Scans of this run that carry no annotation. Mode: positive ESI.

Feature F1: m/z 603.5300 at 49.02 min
strong (>30%): 177.2014 313.3781 314.3856 345.4055 346.3821 585.7953
medium (5-30%): 265.3336 290.3577 340.4114 528.7463 529.7348 543.7076 545.6472 547.6374

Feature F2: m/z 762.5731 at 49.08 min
strong (>30%): 577.7174 704.8331
medium (5-30%): 184.1156 575.6821 576.7218 621.7719 744.8716
weak (<5%): 185.0777 578.7825 745.6962

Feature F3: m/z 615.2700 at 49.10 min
strong (>30%): 598.4075
medium (5-30%): 239.2800 342.1571 596.6434 597.6077
weak (<5%): 340.0404 341.1661 516.6015

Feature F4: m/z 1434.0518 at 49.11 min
strong (>30%): 704.7994 730.7410
medium (5-30%): 718.7582 744.8047 1375.4432
weak (<5%): 704.0937 731.5006 887.9634 913.8627

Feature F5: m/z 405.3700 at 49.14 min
strong (>30%): 294.1623
medium (5-30%): 113.0292 163.2039 177.1446 294.9020 348.4046 359.7397 377.4622 388.4517
weak (<5%): 167.8911 219.2670 265.2567 329.7903

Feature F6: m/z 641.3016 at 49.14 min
strong (>30%): 585.5951 596.6085 623.6987
medium (5-30%): 538.7078 539.4700 540.5399 541.6306 542.5709 581.3982 583.7895 584.7194 595.6760 622.7502 624.7543

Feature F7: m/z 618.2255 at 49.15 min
strong (>30%): 618.2245
medium (5-30%): 106.9132 146.1303 275.1836 486.8397 529.1547
weak (<5%): 171.8864 351.3928 353.9950 595.8727

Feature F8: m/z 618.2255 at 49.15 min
strong (>30%): 599.7336 600.6948
medium (5-30%): 501.6585 505.4936 520.6837 544.7308 558.7888 559.6800 560.5837 561.7333 562.6317 581.9572 582.6533 601.5310

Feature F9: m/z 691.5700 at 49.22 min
strong (>30%): 184.0731
medium (5-30%): 185.0768 186.0776

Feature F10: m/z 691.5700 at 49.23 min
strong (>30%): 184.1214 185.1229
medium (5-30%): 186.1329 672.8479 673.8071

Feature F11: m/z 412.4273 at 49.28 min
strong (>30%): 359.7033 366.6526 382.6871
medium (5-30%): 153.9734 174.2206 217.0072 272.7681 295.9365 328.7020 339.4206 367.7252 370.4242 371.1238 378.7500

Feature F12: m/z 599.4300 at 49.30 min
strong (>30%): 267.3356 543.6058 580.7258 581.7186
medium (5-30%): 268.3270 477.5765 482.7253 496.7735 510.7513 524.7756 541.9407 542.5773 564.8420 582.6450

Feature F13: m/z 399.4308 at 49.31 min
strong (>30%): 299.2960
medium (5-30%): 127.0753 199.2274 255.2922 300.3096 343.4211 368.7273 369.6983 372.1653
weak (<5%): 109.1433 231.2779 233.2754 287.3477 356.9600

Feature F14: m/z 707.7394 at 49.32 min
strong (>30%): 184.0732
medium (5-30%): 185.0767 186.0776 354.3720 355.3775
weak (<5%): 187.0808

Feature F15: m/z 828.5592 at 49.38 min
strong (>30%): 768.7875 810.9010
medium (5-30%): 184.1705 472.4614 476.5664 574.4597 643.8685 668.6696 743.8285 754.6287 770.9214 792.8856 794.8994 810.0344

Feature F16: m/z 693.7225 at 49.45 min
strong (>30%): 184.0731 354.3725
medium (5-30%): 146.9817 185.0767 340.3568

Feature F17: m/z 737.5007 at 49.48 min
strong (>30%): 184.1228 597.7150 653.7115 661.6715 662.5944 679.7266 680.7064 693.6530 719.8414 720.7788
medium (5-30%): 364.3817 663.6150 675.7297 721.7423

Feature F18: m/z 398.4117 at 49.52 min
strong (>30%): 370.4041 380.3883
weak (<5%): 352.3936 354.3714 368.3882

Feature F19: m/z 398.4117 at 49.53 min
strong (>30%): 299.1929
medium (5-30%): 146.0837 147.1213 198.0529 199.8611 319.6927 328.9857 336.6911 337.7102 341.1476 343.2826 352.7517 353.9281 372.3414

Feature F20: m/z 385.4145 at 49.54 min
strong (>30%): 175.1961 273.3266 329.2684 341.2277 366.8469
medium (5-30%): 129.1700 131.1720 161.2038 259.3072 267.1515 281.2756 283.2631 342.2239 378.8896

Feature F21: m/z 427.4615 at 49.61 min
strong (>30%): 185.1743 269.2420 315.3366
medium (5-30%): 129.0434 203.1908 217.2596 259.3201 287.2990 297.2508
weak (<5%): 111.0749 141.1865 184.1783

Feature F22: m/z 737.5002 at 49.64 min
strong (>30%): 171.1379 184.0730 311.2947
medium (5-30%): 172.1403 185.0766 227.2002 312.2968
weak (<5%): 95.1152 280.1951 324.1418 385.1411 695.7108 724.1744

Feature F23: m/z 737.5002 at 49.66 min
strong (>30%): 184.1583 596.7695 661.6118 677.7273 678.9703 679.7814 718.8462 719.7966
medium (5-30%): 449.4895 552.7699 595.7606 624.8655 692.8521 720.7976

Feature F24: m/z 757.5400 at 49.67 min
strong (>30%): 184.0732
medium (5-30%): 155.0105 185.0767 186.0777 339.2898

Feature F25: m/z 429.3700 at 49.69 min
strong (>30%): 201.1783 341.1047
medium (5-30%): 173.1494 219.1896 319.0125 411.3882
weak (<5%): 202.0498 359.1873

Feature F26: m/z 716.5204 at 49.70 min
strong (>30%): 184.1313
medium (5-30%): 575.7421 656.7118 657.7214 698.8580
weak (<5%): 309.3792 628.8643 655.7632 697.8876 699.8840

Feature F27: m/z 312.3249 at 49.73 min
strong (>30%): 254.1443 266.3130 295.3387
medium (5-30%): 136.1432 149.0431 168.1007 191.1039 195.9695 224.9292 240.1756 240.7782 254.8785 268.2707 269.3182

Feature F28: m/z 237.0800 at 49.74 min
strong (>30%): 116.9681 195.0360
medium (5-30%): 134.9786 237.0833

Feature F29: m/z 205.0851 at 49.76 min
strong (>30%): 187.2302
medium (5-30%): 87.1138 97.0114 145.1151 149.8771 160.0314 169.8260 177.1698 188.1342
weak (<5%): 105.1211 108.0885 164.1686

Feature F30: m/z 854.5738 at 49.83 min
strong (>30%): 263.2446 741.8365 742.9043 836.9111 837.9154
medium (5-30%): 279.2369 475.7880 547.7460 588.3591 615.9349 715.7507 732.8179 738.0522 780.7014

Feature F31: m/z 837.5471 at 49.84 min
strong (>30%): 577.9134 652.8667 706.8876 752.9034 819.7863
medium (5-30%): 227.2536 555.5269 628.8639 704.8643 707.9172 725.8590 763.8099 779.0410 779.9088

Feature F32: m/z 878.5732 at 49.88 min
strong (>30%): 843.9547 860.9658
medium (5-30%): 387.3665 475.6979 577.6996 612.6866 622.9597 695.8104 742.0267 781.0217 797.7073 833.2626 847.0197 870.3307

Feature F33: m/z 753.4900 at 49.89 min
strong (>30%): 146.9817 570.4575
medium (5-30%): 184.0727 547.4717 548.4749 569.4545 694.4471
weak (<5%): 195.0353 693.4449

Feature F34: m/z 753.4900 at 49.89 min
strong (>30%): 693.6680 694.6962
medium (5-30%): 364.4186 569.6656 570.6672
weak (<5%): 390.4643 735.8148

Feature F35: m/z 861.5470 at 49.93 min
strong (>30%): 184.0731 283.0187
medium (5-30%): 284.0215 285.0235 577.5043 579.5272
weak (<5%): 95.0046 234.1261 238.1971 348.2562 528.1583 557.3188 651.0551 737.0110

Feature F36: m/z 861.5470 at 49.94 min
strong (>30%): 601.7970 730.7330
medium (5-30%): 283.0584 284.0721 285.1597 579.8013 843.8439
weak (<5%): 313.3463 578.7207 749.9221 805.5450 829.7939 844.8557

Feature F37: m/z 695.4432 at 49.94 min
strong (>30%): 184.0731 527.2549 583.3174
medium (5-30%): 185.0768 186.0775 403.2027 459.2650 479.2354 480.2417 535.2965 536.3050 591.3591 639.3796 647.4207

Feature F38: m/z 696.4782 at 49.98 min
strong (>30%): 528.2583 529.2620 584.3226 585.3239
medium (5-30%): 384.4196 455.1968 480.2346 481.2441 536.3080 537.3021 567.3090 593.3660 641.3853 649.4302

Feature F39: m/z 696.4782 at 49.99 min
strong (>30%): 641.6166 680.6555
medium (5-30%): 585.5611 640.6635 681.4078

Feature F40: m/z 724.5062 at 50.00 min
strong (>30%): 511.2607 567.3231 623.3853
medium (5-30%): 495.2655 551.3285 607.3904 679.4479
weak (<5%): 439.2032 605.3748 661.4375

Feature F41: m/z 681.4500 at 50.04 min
strong (>30%): 512.2636 513.2661 568.3270 569.3295
medium (5-30%): 440.2059 441.2078 496.2678 497.2696 511.2603 551.3222 553.3351 593.3359 625.3911 649.4003

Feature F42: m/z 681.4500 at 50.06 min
strong (>30%): 624.6883 625.6148
medium (5-30%): 568.6034 569.5629 626.2844
weak (<5%): 609.6246 623.7868

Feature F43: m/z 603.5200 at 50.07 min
strong (>30%): 547.5372 585.8331 586.7460
medium (5-30%): 290.3236 291.3568 311.6978 356.7217 510.7535 529.7588 543.7173 545.8718 546.8746 567.7996 584.8967

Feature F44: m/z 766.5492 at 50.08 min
strong (>30%): 184.0731
medium (5-30%): 98.9843 124.9994 155.0104 185.0768 186.0778 511.2609 567.3207
weak (<5%): 95.0857 105.0698 107.0854 109.1011 211.0370 439.2037

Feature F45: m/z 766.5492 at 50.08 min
strong (>30%): 184.1198 679.6388 749.7697
medium (5-30%): 185.1041 377.3918 623.5430 625.7277 629.8049 708.8849 747.8525 748.8054
weak (<5%): 475.5370 624.9753 706.7308

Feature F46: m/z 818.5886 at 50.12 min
strong (>30%): 633.8117 800.8851
medium (5-30%): 184.1843 602.9696 677.9216 701.8417 706.7732 742.8416 744.7970 758.1938 759.0002 760.8307 773.8846 801.7957

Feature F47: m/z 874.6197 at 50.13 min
strong (>30%): 195.0917 196.2028 689.9702
medium (5-30%): 196.9977 816.9165 856.9568
weak (<5%): 522.8719 614.9457 622.7656 688.9240 716.6506 739.7917 830.0670 857.7931

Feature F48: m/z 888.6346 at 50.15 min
strong (>30%): 195.0759 872.0337
medium (5-30%): 365.4325 522.6646 546.6760 549.6790 615.9547 623.6785 628.8246 629.7610 685.7911 831.7671 857.9419 870.9540

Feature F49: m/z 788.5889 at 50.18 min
strong (>30%): 184.1068 603.7122 730.7742
medium (5-30%): 601.7200 602.6935 770.9124
weak (<5%): 675.8285 771.8641

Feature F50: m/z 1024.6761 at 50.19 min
strong (>30%): 520.7635 1007.0272
medium (5-30%): 682.9445 844.9003 862.9268 866.9478
weak (<5%): 283.3524 538.7521 700.7452 883.0154

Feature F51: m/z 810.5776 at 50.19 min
strong (>30%): 184.0732
medium (5-30%): 116.1071 185.0770 505.3875
weak (<5%): 222.0892 625.5161 669.5413

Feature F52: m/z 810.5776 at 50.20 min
strong (>30%): 625.6693 651.6229 652.6522 669.7456
medium (5-30%): 184.0977 306.2705 505.5409 539.4993 623.6846 650.6104 668.7048 695.5867 792.8069 793.7820

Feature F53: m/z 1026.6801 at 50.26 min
strong (>30%): 1008.9982
medium (5-30%): 520.7301 521.8658 522.7607 540.5457 683.8801 846.6747 864.9615
weak (<5%): 502.9498 612.7517 685.3531 702.7493 847.4707 863.9359

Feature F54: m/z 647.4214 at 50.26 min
strong (>30%): 535.2971 591.3598 647.4224
medium (5-30%): 479.2345

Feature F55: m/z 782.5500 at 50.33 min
strong (>30%): 184.0928 641.6982 695.6364
medium (5-30%): 185.0518 346.3259 647.7244 670.7982 723.7306 763.8931 764.7996 765.7358
weak (<5%): 186.1385 694.9485 722.7035

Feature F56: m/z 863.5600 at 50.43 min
strong (>30%): 732.8584 845.8391
medium (5-30%): 520.6229 521.7309 577.8271 603.7860 730.8342 731.8114 804.9153 831.8976
weak (<5%): 538.8638 539.8185 581.5907 805.7944

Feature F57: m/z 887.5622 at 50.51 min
strong (>30%): 184.0730 283.0191 627.5317
medium (5-30%): 260.0295 273.7710 279.0050 284.0228 285.0230 405.7285 417.6703 503.7634 621.0129 700.5096 797.5938

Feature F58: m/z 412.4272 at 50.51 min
strong (>30%): 300.3258
medium (5-30%): 142.1227 282.3153 338.3767 370.4049 382.4031 383.4080 384.4124 394.4045
weak (<5%): 326.3781

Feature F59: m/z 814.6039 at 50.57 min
strong (>30%): 184.1638 629.7720 796.7656
medium (5-30%): 184.9343 627.7888 628.8107 673.9546 702.8685 755.8507 756.8578 782.8901
weak (<5%): 701.8444 769.9373 797.7729

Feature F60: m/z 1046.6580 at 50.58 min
strong (>30%): 884.8796
medium (5-30%): 498.4877 499.4869 885.8613

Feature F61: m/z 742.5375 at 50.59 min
strong (>30%): 184.1221
medium (5-30%): 682.7228 683.6703 697.8328 724.8174
weak (<5%): 601.7560 681.8639

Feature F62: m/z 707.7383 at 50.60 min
strong (>30%): 184.1935
medium (5-30%): 185.1978 645.9016 648.9667 652.7048 663.9204 689.8553 690.8397
weak (<5%): 186.1633 567.7783 596.5008 650.9340 691.8907

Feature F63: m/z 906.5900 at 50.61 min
strong (>30%): 601.8438 720.7640 889.0278
medium (5-30%): 309.3318 326.7448 355.2527 429.3541 573.1011 825.7158 830.9592 843.9646 848.8259 888.1063 890.0283

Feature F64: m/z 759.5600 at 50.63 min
strong (>30%): 184.0732
medium (5-30%): 185.0768 186.0775

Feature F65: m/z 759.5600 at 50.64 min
strong (>30%): 184.1518 185.0868
medium (5-30%): 186.1251
weak (<5%): 741.9047

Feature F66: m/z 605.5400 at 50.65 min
strong (>30%): 530.7382 549.5959 587.7539
medium (5-30%): 135.0913 149.1565 493.5652 531.6940 548.7940 586.7427

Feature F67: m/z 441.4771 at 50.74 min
strong (>30%): 231.2077 273.3154 423.4828
medium (5-30%): 232.0676 269.2429 283.2273 385.3783 397.6862
weak (<5%): 161.1564 297.3614 329.4065 394.8536

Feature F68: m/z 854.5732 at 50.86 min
strong (>30%): 575.7841 794.8176 836.8472
medium (5-30%): 585.7125 649.7018 695.7384 714.9946 737.6591 741.9299 742.9460 767.6727 796.8983 820.9199 837.7496

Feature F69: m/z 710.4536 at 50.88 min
strong (>30%): 164.0082 184.0732 647.4194
medium (5-30%): 109.1015 120.9661 158.0626 185.0766 302.8960 311.9715 370.2470 547.4717 569.4559 601.6452 619.5389

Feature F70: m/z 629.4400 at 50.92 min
strong (>30%): 339.4200 517.5918 611.7620
medium (5-30%): 346.4124 512.8239 543.4869 554.5932 568.7147 571.6878 573.6244 583.9075 593.7921 610.8608 612.6021

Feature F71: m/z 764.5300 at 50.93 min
strong (>30%): 579.7283
medium (5-30%): 184.1196 577.7045 578.7914 580.3322
weak (<5%): 746.8278

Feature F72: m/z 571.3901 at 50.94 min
strong (>30%): 515.5905 552.7838 553.7342
medium (5-30%): 454.7764 513.7635 514.6785 535.7549 554.6293
weak (<5%): 424.6530 440.7605 507.8571 511.6769 516.5214 534.8622

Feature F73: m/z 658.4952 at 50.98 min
strong (>30%): 600.7545 626.7490 627.7880 639.7652 640.7753
medium (5-30%): 294.3180 365.4526 459.5393 546.6829 571.4280 599.7505 601.7902 602.6066 641.7045

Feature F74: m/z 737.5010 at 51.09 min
strong (>30%): 184.0730
medium (5-30%): 185.0764 306.1590 370.1226 422.8659 530.3593 549.2998 577.4822 605.3765 639.4466 658.7825 660.1111 661.4339 721.5933

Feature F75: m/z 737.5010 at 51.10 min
strong (>30%): 679.6609
medium (5-30%): 552.7388 639.6010 663.8737 678.0237 719.7528
weak (<5%): 596.7726 647.7927 661.7224

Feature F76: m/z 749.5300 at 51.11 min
strong (>30%): 184.0732
medium (5-30%): 185.0768 186.0779 493.2497 549.3119 605.3753
weak (<5%): 661.4401

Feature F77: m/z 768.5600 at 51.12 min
strong (>30%): 184.1626 405.4735 627.7484 681.7053 750.8424
medium (5-30%): 361.4087 488.6629 503.6769 528.5675 626.6918 679.6392 680.7767 709.7256 749.8794

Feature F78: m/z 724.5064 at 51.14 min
strong (>30%): 549.3123 605.3751 661.4377
medium (5-30%): 551.3282 607.3911 679.4476
weak (<5%): 184.0731 493.2502 495.2654 623.3851

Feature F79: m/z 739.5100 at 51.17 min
strong (>30%): 598.6837 722.4656
medium (5-30%): 475.4638 641.7380 648.6283 680.6479 681.6696
weak (<5%): 720.8890

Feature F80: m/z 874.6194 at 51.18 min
strong (>30%): 195.0376 196.1821 689.8585 856.7997
medium (5-30%): 581.6133 679.6737 680.7179 690.9528 756.7971 757.8232 761.9492 816.7899
weak (<5%): 604.5826 605.8606

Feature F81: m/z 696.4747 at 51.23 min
strong (>30%): 640.6077 651.6914 678.7951 679.7789
medium (5-30%): 541.6810 615.9008 622.7059 624.7385 633.7455 638.7826 639.6738 648.7073 650.8219 677.8401

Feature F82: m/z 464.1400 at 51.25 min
strong (>30%): 343.0152 361.0260
medium (5-30%): 120.0997 123.1175 149.0447 342.0161 359.0272 360.0277 368.6809 431.0844
weak (<5%): 190.1099 253.3130 273.2567

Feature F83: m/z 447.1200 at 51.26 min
strong (>30%): 343.0149 361.0256
medium (5-30%): 149.0447 151.0415 167.0551 225.0431 326.9866 341.0180 342.0193 359.0283 360.0293
weak (<5%): 169.0518 227.0391 431.0846

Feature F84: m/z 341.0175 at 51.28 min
strong (>30%): 325.0853
medium (5-30%): 265.1882 285.3426 306.3762 326.1230
weak (<5%): 308.3849 312.3554 324.2221

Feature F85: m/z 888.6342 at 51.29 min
strong (>30%): 211.1656 603.7332 629.8680 758.8866
medium (5-30%): 287.2001 628.8237 704.9524 757.9626 776.8964 832.0146 844.9111 854.8119 871.2343 871.9689

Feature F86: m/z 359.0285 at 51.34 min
strong (>30%): 340.3605 341.3354
medium (5-30%): 141.1037 149.0201 191.2352 208.0942 221.2523 244.2577 297.7478 299.3660 314.2869 343.1031
weak (<5%): 123.9958 151.9642

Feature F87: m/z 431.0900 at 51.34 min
strong (>30%): 149.0447 201.1270 202.1305 343.0155 361.0257
medium (5-30%): 151.0413 167.0553 169.0517 173.0958 326.9828 342.0179 344.9939 359.0281 360.0285

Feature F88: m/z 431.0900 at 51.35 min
strong (>30%): 343.1105
medium (5-30%): 341.1171 342.1136
weak (<5%): 361.0980

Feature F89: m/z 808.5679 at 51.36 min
strong (>30%): 184.1164 537.5428 621.6575 650.6893 666.6643 762.8318
medium (5-30%): 222.1471 477.5580 606.7529 620.6211 622.6260 623.8475 648.7018 649.6942

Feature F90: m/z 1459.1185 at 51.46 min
strong (>30%): 703.8264 756.8002 939.8745
medium (5-30%): 770.8539

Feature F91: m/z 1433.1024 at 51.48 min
strong (>30%): 703.7441 730.7295 913.8318
medium (5-30%): 744.8445
weak (<5%): 717.7692

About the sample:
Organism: Homo sapiens
MS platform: LTQ Orbitrap Velos
Treatment: mock infection
Time: 12 h
Material: primary human airway epithelial cells
Method: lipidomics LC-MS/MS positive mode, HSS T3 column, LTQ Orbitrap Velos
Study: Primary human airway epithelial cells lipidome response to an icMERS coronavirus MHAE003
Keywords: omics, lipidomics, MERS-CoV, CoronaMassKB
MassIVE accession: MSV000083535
